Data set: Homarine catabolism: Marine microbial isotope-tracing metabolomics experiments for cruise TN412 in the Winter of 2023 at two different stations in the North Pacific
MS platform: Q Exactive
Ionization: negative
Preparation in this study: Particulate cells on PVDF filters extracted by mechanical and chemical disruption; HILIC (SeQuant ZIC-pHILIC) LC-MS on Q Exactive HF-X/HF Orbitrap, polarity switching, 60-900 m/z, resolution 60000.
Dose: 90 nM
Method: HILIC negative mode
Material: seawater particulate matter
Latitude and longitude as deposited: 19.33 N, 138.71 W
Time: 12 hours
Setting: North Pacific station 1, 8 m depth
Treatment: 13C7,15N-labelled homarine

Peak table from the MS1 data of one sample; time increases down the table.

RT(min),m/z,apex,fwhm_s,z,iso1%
2.86,61.017,5.8e4,15,-,-
2.87,61.036,7.2e4,48,-,-
2.87,154.998,3.4e4,7,-,-
2.87,207.012,3.2e4,8,-,-
2.89,112.985,3.4e4,17,-,-
2.90,141.001,9.7e4,170,-,-
2.90,123.901,3.8e4,19,-,-
2.92,114.935,1.2e5,12,-,-
2.92,86.024,4.8e4,57,-,-
2.92,151.039,4.3e4,18,-,-
2.92,300.980,3.8e4,13,-,-
2.92,87.008,3.0e4,26,-,-
2.92,82.960,3.0e4,6,-,-
2.92,101.023,2.4e4,5,-,-
2.93,61.004,7.9e4,28,-,-
2.93,61.009,4.3e4,27,-,-
2.93,178.933,3.9e4,59,-,-
2.93,227.053,3.0e4,12,-,-
2.95,61.027,9.8e4,12,-,-
2.95,199.061,3.0e4,5,-,-
2.95,222.886,2.6e4,7,-,-
2.96,144.975,4.7e4,50,-,-
2.96,560.876,3.6e4,16,-,-
2.96,117.018,2.6e4,16,-,-
2.98,116.933,6.1e4,11,-,-
2.98,78.918,2.7e4,12,-,-
3.00,156.996,3.8e4,10,-,-
3.01,339.905,1.4e5,42,-,-
3.01,148.112,4.5e4,21,-,-
3.01,382.818,3.6e4,6,-,-
3.04,109.010,8.6e4,25,-,-
3.04,238.128,4.6e4,32,-,-
3.04,79.956,4.0e4,26,-,-
3.04,166.957,3.8e4,40,-,-
3.06,100.985,1.3e5,119,-,-
3.06,210.059,1.1e5,28,-,-
3.09,125.035,7.5e4,16,-,-
3.09,283.630,3.8e4,104,-,-
3.10,152.986,8.7e4,9,-,-
3.10,86.024,3.9e4,16,-,-
3.10,185.081,3.1e4,5,-,-
3.12,61.006,4.5e4,5,-,-
3.12,157.011,3.6e4,14,-,-
3.12,91.029,3.1e4,5,-,-
3.13,109.040,4.6e4,10,-,-
3.13,236.861,4.3e4,22,-,-
3.13,112.984,3.0e4,10,-,-
3.13,167.053,2.7e4,10,-,-
3.15,135.970,6.9e4,18,-,-
3.15,276.854,4.1e4,39,-,-
3.15,227.050,3.5e4,14,-,-
3.15,245.067,2.8e4,8,-,-
3.16,227.202,4.3e4,14,-,-
3.18,171.066,3.8e4,15,-,-
3.18,212.875,3.8e4,12,-,-
3.18,80.916,3.0e4,11,-,-
3.19,123.901,3.1e4,5,-,-
3.21,214.080,1.3e5,18,-,-
3.21,143.071,4.0e4,56,-,-
3.23,311.169,5.1e4,44,-,-
3.24,61.009,3.3e4,9,-,-
3.26,124.990,1.7e5,11,-,-
3.26,61.017,7.1e4,26,-,-
3.27,187.061,3.1e4,14,-,-
3.29,106.040,2.1e5,5,-,-
3.29,96.959,1.0e5,12,-,-
3.29,95.975,5.0e4,31,-,-
3.29,208.110,4.2e4,27,-,-
3.30,300.980,4.5e4,41,-,-
3.33,310.878,3.7e4,31,-,-
3.33,325.185,3.5e4,29,-,-
3.36,83.024,1.8e5,5,-,-
3.36,114.935,1.2e5,16,-,-
3.36,78.918,3.1e4,10,-,-
3.36,212.875,2.9e4,6,-,-
3.36,112.984,2.6e4,6,-,-
3.38,227.202,3.3e4,12,-,-
3.41,122.032,4.4e4,28,-,-
3.41,61.037,4.0e4,8,-,-
3.42,431.244,3.9e4,12,-,-
3.42,248.902,2.8e4,11,-,-
3.44,214.080,1.2e5,24,-,-
3.45,71.013,3.7e4,13,-,-
3.45,101.023,3.6e4,22,-,-
3.47,473.283,5.9e4,25,-,-
3.47,144.975,4.5e4,35,-,-
3.47,222.970,3.2e4,16,-,-
3.48,209.045,1.1e5,20,-,-
3.48,127.003,6.5e4,19,-,-
3.48,236.861,4.6e4,35,-,-
3.48,212.875,3.4e4,11,-,-
3.50,83.024,2.3e5,6,-,-
3.50,107.035,1.4e5,9,-,-
3.50,132.056,7.8e4,6,-,-
3.52,214.080,1.3e5,26,-,-
3.53,80.916,4.7e4,30,-,-
3.53,327.986,3.7e4,12,-,-
3.55,560.876,5.4e4,15,-,-
3.56,199.105,3.9e4,21,-,-
3.56,166.957,2.5e4,11,-,-
3.59,213.074,1.6e5,11,-,-
3.59,227.046,3.7e4,16,-,-
3.61,311.169,5.0e4,22,-,-
3.61,95.975,3.8e4,22,-,-
3.61,117.055,3.3e4,25,-,-
3.61,239.107,3.3e4,5,-,-
3.63,112.985,3.8e4,11,-,-
3.63,178.933,3.4e4,27,-,-
3.64,398.211,3.6e4,9,-,-
3.64,325.185,3.1e4,11,-,-
3.64,99.044,2.5e4,10,-,-
3.67,276.854,5.2e4,7,-,-
3.67,93.017,3.7e4,14,-,-
3.67,431.245,3.7e4,13,-,-
3.67,159.066,3.5e4,7,-,-
3.69,101.023,2.8e4,11,-,-
3.72,222.970,3.4e4,30,-,-
3.75,78.918,3.2e4,15,-,-
3.77,114.935,1.0e5,18,-,-
3.77,212.131,3.5e4,5,-,-
3.77,211.279,2.7e4,5,-,-
3.77,247.961,2.4e4,5,-,-
3.78,206.163,3.3e4,7,-,-
3.80,61.027,8.0e4,24,-,-
3.81,189.076,3.3e4,13,-,-
3.83,215.118,4.4e4,23,-,-
3.83,119.001,2.2e4,6,-,-
3.84,265.130,1.1e5,20,-,-
3.84,154.087,6.4e4,47,-,-
3.86,196.910,5.5e4,7,-,-
3.86,310.878,3.4e4,24,-,-
3.87,114.935,9.5e4,7,-,-
3.89,227.202,2.8e4,12,-,-
3.92,61.036,7.8e4,38,-,-
3.92,61.027,7.8e4,25,-,-
3.94,151.006,3.1e4,14,-,-
3.95,236.861,3.9e4,6,-,-
3.95,172.957,2.6e4,8,-,-
3.97,238.128,5.3e4,62,-,-
3.98,178.933,2.7e4,4,-,-
3.98,80.916,2.5e4,10,-,-
4.00,61.003,1.0e5,6,-,-
4.03,61.017,5.9e4,17,-,-
4.03,171.102,3.6e4,31,-,-
4.04,106.040,2.0e5,4,-,-
4.04,61.005,7.5e4,30,-,-
4.04,117.018,2.4e4,7,-,-
4.09,178.026,3.9e4,7,-,-
4.09,143.071,3.8e4,6,-,-
4.09,82.960,3.5e4,6,-,-
4.09,153.019,2.9e4,13,-,-
4.09,99.044,2.6e4,16,-,-
4.10,214.081,1.3e5,26,-,-
4.10,89.023,6.2e4,23,-,-
4.10,112.985,5.3e4,28,-,-
4.10,187.108,5.0e4,23,-,-
4.10,172.957,4.8e4,9,-,-
4.10,249.046,3.2e4,18,-,-
4.12,111.019,6.6e4,17,-,-
4.12,157.011,4.4e4,10,-,-
4.12,283.630,3.8e4,32,-,-
4.14,184.007,5.5e4,65,-,-
4.15,143.034,6.0e4,29,-,-
4.15,357.062,5.2e4,22,-,-
4.15,327.985,3.9e4,30,-,-
4.15,342.826,3.6e4,10,-,-
4.18,173.045,4.3e4,6,-,-
4.18,93.017,2.8e4,6,-,-
4.20,116.928,1.8e5,110,-,-
4.20,79.956,5.0e4,16,-,-
4.20,337.331,3.6e4,7,-,-
4.21,114.935,8.6e4,26,-,-
4.21,61.017,7.2e4,9,-,-
4.21,145.050,4.8e4,39,-,-
4.21,227.202,4.1e4,27,-,-
4.21,148.112,3.9e4,29,-,-
4.21,222.970,3.3e4,44,-,-
4.21,227.043,3.0e4,7,-,-
4.23,106.040,2.0e5,6,-,-
4.23,136.990,1.4e5,17,-,-
4.23,206.163,2.9e4,6,-,-
4.24,214.081,1.4e5,22,-,-
4.24,233.067,3.1e4,8,-,-
4.24,117.018,2.4e4,10,-,-
4.26,91.029,2.9e4,12,-,-
4.27,287.993,3.6e4,8,-,-
4.27,239.107,3.4e4,17,-,-
4.29,87.008,3.8e4,56,-,-
4.30,300.980,5.5e4,8,-,-
4.30,71.013,3.2e4,11,-,-
4.33,212.875,3.2e4,5,-,-
4.33,248.901,2.9e4,7,-,-
4.33,249.098,2.9e4,29,-,-
4.35,173.045,3.3e4,10,-,-
4.35,327.986,3.2e4,4,-,-
4.35,128.034,2.5e4,6,-,-
4.38,94.048,5.4e4,29,-,-
4.41,114.935,7.8e4,5,-,-
4.41,189.076,3.9e4,28,-,-
4.43,61.017,4.0e4,5,-,-
4.47,95.975,4.2e4,33,-,-
4.47,276.854,2.7e4,5,-,-
4.49,103.998,7.6e4,190,-,-
4.49,61.027,6.2e4,17,-,-
4.50,342.826,3.6e4,21,-,-
4.50,157.012,3.5e4,19,-,-
4.50,236.861,3.4e4,23,-,-
4.52,192.052,4.9e4,17,-,-
4.52,144.975,3.4e4,20,-,-
4.53,357.062,3.4e4,9,-,-
4.55,138.038,8.7e4,29,-,-
4.58,151.039,3.2e4,19,-,-
4.60,107.035,4.8e4,9,-,-
4.60,72.969,3.0e4,7,-,-
4.61,300.980,3.2e4,8,-,-
4.63,206.163,2.9e4,11,-,-
4.64,249.047,3.4e4,8,-,-
4.66,61.004,8.1e4,24,-,-
4.66,112.984,3.9e4,47,-,-
4.66,61.024,3.4e4,6,-,-
4.67,61.036,9.2e4,51,-,-
4.67,114.935,8.5e4,12,-,-
4.67,82.960,3.9e4,11,-,-
4.69,186.113,1.1e5,40,-,-
4.69,71.013,3.4e4,10,-,-
4.70,160.972,3.8e4,10,-,-
4.72,61.017,7.1e4,24,-,-
4.72,162.959,3.0e4,13,-,-
4.73,83.024,1.8e5,11,-,-
4.75,212.875,3.5e4,28,-,-
4.76,207.088,2.2e5,16,-,-
4.76,61.115,1.9e5,69,-,-
4.76,122.024,3.4e4,14,-,-
4.76,239.107,3.3e4,8,-,-
4.76,325.185,3.0e4,11,-,-
4.76,132.056,2.6e4,7,-,-
4.78,79.956,4.0e4,13,-,-
4.78,112.998,3.2e4,9,-,-
4.81,148.112,4.0e4,6,-,-
4.81,143.070,2.9e4,12,-,-
4.82,200.002,4.9e4,10,-,-
4.84,96.959,1.2e5,5,-,-
4.84,114.935,8.9e4,18,-,-
4.84,61.004,7.4e4,16,-,-
4.84,178.933,2.5e4,8,-,-
4.84,119.001,2.2e4,6,-,-
4.86,84.950,1.8e5,12,-,-
4.86,86.024,4.9e4,58,-,-
4.87,208.110,5.4e4,23,-,-
4.87,227.202,3.2e4,18,-,-
4.89,214.081,1.2e5,48,-,-
4.89,236.861,3.5e4,6,-,-
4.90,115.075,1.7e5,17,-,-
4.90,171.138,6.8e4,22,-,-
4.90,107.035,4.8e4,24,-,-
4.92,184.007,4.2e4,19,-,-
4.92,79.956,3.2e4,8,-,-
4.93,122.024,3.1e4,13,-,-
4.95,139.975,1.1e5,104,-,-
4.95,82.960,3.0e4,6,-,-
4.96,133.032,2.6e4,11,-,-
4.98,129.055,9.6e4,36,-,-
4.98,61.027,7.3e4,17,-,-
4.99,300.979,3.3e4,7,-,-
5.01,155.001,8.7e4,18,-,-
5.01,236.861,3.4e4,10,-,-
5.01,82.040,3.3e4,5,-,-
5.01,212.875,2.4e4,6,-,-
5.06,180.071,7.6e4,28,-,-
5.06,157.012,3.3e4,10,-,-
5.06,325.185,2.9e4,8,-,-
5.07,235.121,1.2e5,204,-,-
5.07,135.044,3.7e4,23,-,-
5.10,185.012,2.9e4,16,-,-
5.13,79.956,3.8e4,9,-,-
5.13,178.933,2.7e4,7,-,-
5.15,87.008,9.8e4,26,-,-
5.16,139.006,5.5e4,8,-,-
5.16,95.975,4.4e4,50,-,-
5.16,188.939,3.3e4,12,-,-
5.18,206.046,6.1e4,18,-,-
5.18,239.107,3.7e4,27,-,-
5.18,287.993,3.5e4,9,-,-
5.18,281.249,2.9e4,6,-,-
5.18,88.039,2.4e4,8,-,-
5.19,213.074,1.3e5,14,-,-
5.19,361.151,8.1e4,48,-,-
5.21,215.092,5.3e4,18,-,-
5.21,111.019,4.1e4,46,-,-
5.21,148.112,3.1e4,14,-,-
5.22,103.039,1.2e5,35,-,-
5.24,276.854,2.8e4,8,-,-
5.25,227.034,3.1e4,8,-,-
5.25,154.947,2.5e4,7,-,-
5.27,80.916,4.4e4,62,-,-
5.30,74.990,6.0e4,16,-,-
5.30,101.023,3.4e4,10,-,-
5.32,61.010,4.8e4,9,-,-
5.32,94.029,2.8e4,16,-,-
5.33,222.970,4.8e4,6,-,-
5.33,151.039,3.6e4,23,-,-
5.33,227.202,2.5e4,9,-,-
5.35,116.927,1.4e5,6,-,-
5.35,139.006,9.6e4,14,-,-
5.35,249.045,3.8e4,20,-,-
5.35,112.985,3.0e4,4,-,-
5.36,114.935,8.1e4,18,-,-
5.36,61.017,7.5e4,8,-,-
5.36,184.007,4.0e4,32,-,-
5.38,61.027,7.1e4,21,-,-
5.38,93.045,3.0e4,7,-,-
5.39,266.011,3.9e4,6,-,-
5.41,211.097,5.2e4,20,-,-
5.41,113.023,2.6e4,13,-,-
5.44,276.854,3.0e4,6,-,-
5.45,83.024,1.4e5,7,-,-
5.45,139.006,9.2e4,10,-,-
5.45,109.040,8.2e4,8,-,-
5.45,107.035,5.8e4,7,-,-
5.45,326.852,4.7e4,71,-,-
5.45,248.901,3.6e4,15,-,-
5.45,236.861,3.6e4,5,-,-
5.45,95.013,2.1e4,10,-,-
5.47,115.039,1.6e5,45,-,-
5.47,560.876,3.4e4,25,-,-
5.50,112.985,2.6e4,6,-,-
5.55,207.088,5.5e4,29,-,-
5.55,122.071,2.9e4,5,-,-
5.55,281.249,2.8e4,9,-,-
5.58,212.017,4.6e4,195,-,-
5.58,325.185,3.8e4,5,-,-
5.58,151.039,3.6e4,15,-,-
5.59,116.928,1.5e5,15,-,-
5.59,311.169,4.9e4,100,-,-
5.59,71.013,4.7e4,12,-,-
5.59,227.202,3.5e4,5,-,-
5.59,213.012,3.5e4,6,-,-
5.59,178.934,2.9e4,10,-,-
5.61,101.023,4.5e4,10,-,-
5.64,207.066,1.0e5,18,-,-
5.64,114.935,8.6e4,17,-,-
5.64,172.957,5.9e4,84,-,-
5.64,300.980,5.3e4,5,-,-
5.65,91.029,4.9e4,16,-,-
5.67,61.007,3.8e4,9,-,-
5.67,95.975,3.2e4,13,-,-
5.68,151.006,3.9e4,13,-,-
5.70,77.969,3.1e4,11,-,-
5.73,211.279,3.1e4,5,-,-
5.73,287.993,2.6e4,9,-,-
5.75,162.959,4.5e4,55,-,-
5.75,239.113,3.8e4,263,-,-
5.76,61.017,7.8e4,14,-,-
5.76,114.935,7.4e4,12,-,-
5.76,89.023,5.0e4,86,-,-
5.76,80.916,3.3e4,20,-,-
5.76,249.046,2.7e4,9,-,-
5.78,96.976,9.1e4,123,-,-
5.78,300.980,3.5e4,6,-,-
5.78,178.934,3.1e4,8,-,-
5.79,119.001,2.7e4,5,-,-
5.79,212.875,2.7e4,11,-,-
5.81,61.002,1.6e5,8,-,-
5.81,170.996,7.3e4,15,-,-
5.81,213.012,3.9e4,18,-,-
5.81,239.108,2.7e4,8,-,-
5.82,221.155,5.2e4,189,-,-
5.82,188.939,3.7e4,23,-,-
5.84,98.024,6.5e4,17,-,-
5.84,283.630,4.3e4,44,-,-
5.84,112.985,3.8e4,10,-,-
5.84,144.975,2.7e4,10,-,-
5.85,91.021,1.8e5,270,-,-
5.85,61.027,6.9e4,28,-,-
5.85,184.007,5.0e4,16,-,-
5.87,112.998,3.5e4,13,-,-
5.87,71.013,3.3e4,10,-,-
5.88,188.905,7.7e4,8,-,-
5.88,95.975,3.9e4,5,-,-
5.90,148.112,3.8e4,36,-,-
5.91,357.062,4.0e4,13,-,-
5.91,100.003,2.1e4,6,-,-
5.94,114.935,8.9e4,52,-,-
5.94,206.046,4.9e4,15,-,-
5.96,214.080,1.4e5,52,-,-
5.96,211.882,5.3e4,5,-,-
5.96,227.032,4.3e4,8,-,-
5.97,141.001,1.1e5,21,-,-
5.97,72.969,4.6e4,44,-,-
5.99,171.138,5.6e4,76,-,-
5.99,311.169,4.3e4,15,-,-
6.01,135.944,1.7e5,426,-,-
6.01,115.075,1.6e5,81,-,-
6.01,284.268,1.1e5,236,-,-
6.01,84.008,8.6e4,46,-,-
6.01,61.017,6.9e4,17,-,-
6.01,109.040,5.4e4,23,-,-
6.01,267.006,2.8e4,5,-,-
6.02,116.933,5.3e4,48,-,-
6.02,199.170,5.1e4,199,-,-
